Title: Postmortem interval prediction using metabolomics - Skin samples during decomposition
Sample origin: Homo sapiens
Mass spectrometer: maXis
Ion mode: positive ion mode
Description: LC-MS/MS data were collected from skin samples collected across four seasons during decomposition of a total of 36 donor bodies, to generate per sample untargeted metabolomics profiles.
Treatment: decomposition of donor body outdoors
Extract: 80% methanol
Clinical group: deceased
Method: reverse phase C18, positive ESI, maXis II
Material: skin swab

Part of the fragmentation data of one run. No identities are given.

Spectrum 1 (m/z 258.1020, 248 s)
103.080: 57.29 / 106.043: 78.67 / 110.964: 34.95 / 117.096: 73.78 / 137.129: 65.05 / 163.060: 72.82 / 164.083: 85.42 / 165.068: 69.89 / 173.052: 48.54 / 179.009: 67.03 / 196.069: 70.91 / 197.016: 77.66 / 214.998: 100.00 / 215.022: 91.28 / 223.124: 48.54 / 237.041: 58.24 / 239.130: 41.76 / 239.161: 75.75 / 240.125: 98.09 / 240.168: 33.99 / 240.194: 63.14 / 251.085: 53.41

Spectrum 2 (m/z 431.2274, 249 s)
101.099: 16.47 / 105.039: 46.17 / 125.084: 18.82 / 131.090: 17.94 / 151.077: 17.36 / 163.070: 50.88 / 170.092: 19.70 / 207.137: 15.59 / 227.126: 100.00 / 243.134: 31.76 / 245.135: 26.17 / 251.200: 19.12 / 259.162: 19.12 / 261.114: 22.06 / 294.186: 15.30 / 296.206: 19.41 / 375.219: 17.36 / 388.195: 19.41 / 395.216: 16.47 / 413.209: 25.00 / 414.224: 16.76 / 415.202: 17.05

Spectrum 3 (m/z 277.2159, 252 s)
91.045: 37.74 / 99.083: 32.58 / 111.037: 38.88 / 112.087: 40.58 / 117.059: 37.74 / 159.120: 24.00 / 169.068: 36.58 / 173.110: 26.87 / 179.069: 32.01 / 191.091: 100.00 / 192.078: 28.00 / 197.009: 26.87 / 217.189: 20.01 / 218.113: 20.01 / 219.053: 35.44 / 221.134: 30.30 / 233.132: 46.86 / 238.121: 26.30 / 242.128: 21.16 / 242.197: 36.01 / 246.960: 41.15 / 247.077: 19.44

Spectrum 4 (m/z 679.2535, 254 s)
315.087: 4.15 / 337.107: 51.07 / 338.106: 5.54 / 365.135: 100.00 / 366.140: 33.33 / 367.118: 4.79

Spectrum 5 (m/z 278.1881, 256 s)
91.055: 61.91 / 95.052: 38.09 / 105.075: 29.52 / 109.067: 57.12 / 109.085: 44.75 / 127.101: 70.46 / 143.015: 67.60 / 143.093: 47.61 / 149.027: 38.09 / 179.086: 32.37 / 191.054: 33.33 / 202.132: 46.67 / 204.088: 49.50 / 205.104: 27.61 / 207.123: 50.47 / 221.115: 39.99 / 222.120: 36.19 / 233.130: 100.00 / 241.067: 32.37 / 259.100: 33.33 / 259.221: 39.99 / 262.985: 49.50

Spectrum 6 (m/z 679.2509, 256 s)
337.037: 5.57 / 337.104: 39.06 / 338.092: 4.42 / 365.029: 7.26 / 365.077: 8.89 / 365.133: 100.00 / 365.187: 4.63 / 366.134: 16.46 / 401.167: 4.05

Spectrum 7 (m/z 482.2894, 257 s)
95.066: 22.22 / 163.117: 25.17 / 167.063: 18.63 / 189.102: 19.29 / 191.135: 17.65 / 199.154: 17.32 / 209.144: 19.93 / 210.118: 22.55 / 215.140: 17.65 / 215.177: 18.30 / 239.087: 28.10 / 271.111: 19.93 / 293.127: 19.29 / 300.922: 21.90 / 304.181: 21.24 / 464.147: 21.57 / 464.269: 100.00 / 465.288: 24.84 / 479.233: 17.97 / 480.244: 23.21 / 480.291: 44.78 / 482.290: 23.21

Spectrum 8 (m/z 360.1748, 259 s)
85.102: 15.34 / 95.071: 15.05 / 105.044: 14.49 / 136.103: 13.35 / 155.108: 33.52 / 157.054: 17.33 / 159.007: 18.47 / 163.077: 100.00 / 164.082: 17.90 / 165.079: 16.20 / 173.127: 14.77 / 174.120: 18.18 / 175.147: 17.61 / 211.017: 20.46 / 242.175: 15.62 / 249.081: 13.92 / 255.161: 18.47 / 280.162: 24.72 / 299.183: 13.64 / 341.173: 14.21 / 343.213: 16.48 / 344.256: 15.91

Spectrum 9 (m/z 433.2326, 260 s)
97.100: 9.92 / 98.066: 5.45 / 125.097: 14.78 / 135.078: 4.86 / 171.102: 6.90 / 189.110: 22.92 / 227.128: 100.00 / 228.133: 13.99 / 231.080: 4.99 / 233.065: 10.38 / 245.139: 44.87 / 246.141: 5.85 / 249.120: 4.80 / 396.203: 4.80 / 397.221: 19.31 / 398.214: 6.51 / 399.114: 4.73 / 415.174: 9.79 / 415.229: 65.53 / 416.173: 5.26 / 416.216: 15.11 / 417.245: 7.75

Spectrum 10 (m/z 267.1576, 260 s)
97.088: 44.67 / 137.094: 31.90 / 183.107: 100.00 / 197.020: 50.00 / 221.144: 54.25 / 223.206: 42.54 / 227.065: 74.48 / 231.152: 31.90 / 248.077: 13.83 / 249.130: 29.78 / 249.152: 65.94 / 250.030: 36.16 / 250.160: 53.17 / 252.149: 55.30 / 263.091: 37.24

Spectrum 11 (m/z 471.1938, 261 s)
96.902: 13.64 / 121.089: 12.73 / 125.095: 14.00 / 167.035: 12.00 / 207.077: 12.92 / 210.124: 12.92 / 214.135: 14.00 / 223.070: 15.09 / 227.056: 17.27 / 227.127: 18.73 / 228.125: 14.90 / 231.059: 12.37 / 233.086: 15.64 / 263.080: 30.74 / 295.193: 13.09 / 301.096: 20.00 / 341.197: 14.37 / 357.153: 13.45 / 453.241: 14.18 / 469.242: 22.00 / 469.302: 14.72 / 471.191: 100.00

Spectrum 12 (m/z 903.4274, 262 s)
263.081: 6.18 / 283.089: 4.58 / 301.096: 10.61 / 319.117: 4.84 / 369.200: 4.38 / 393.148: 4.74 / 471.194: 100.00 / 472.196: 15.25 / 473.189: 4.28 / 577.272: 4.07 / 903.428: 10.25
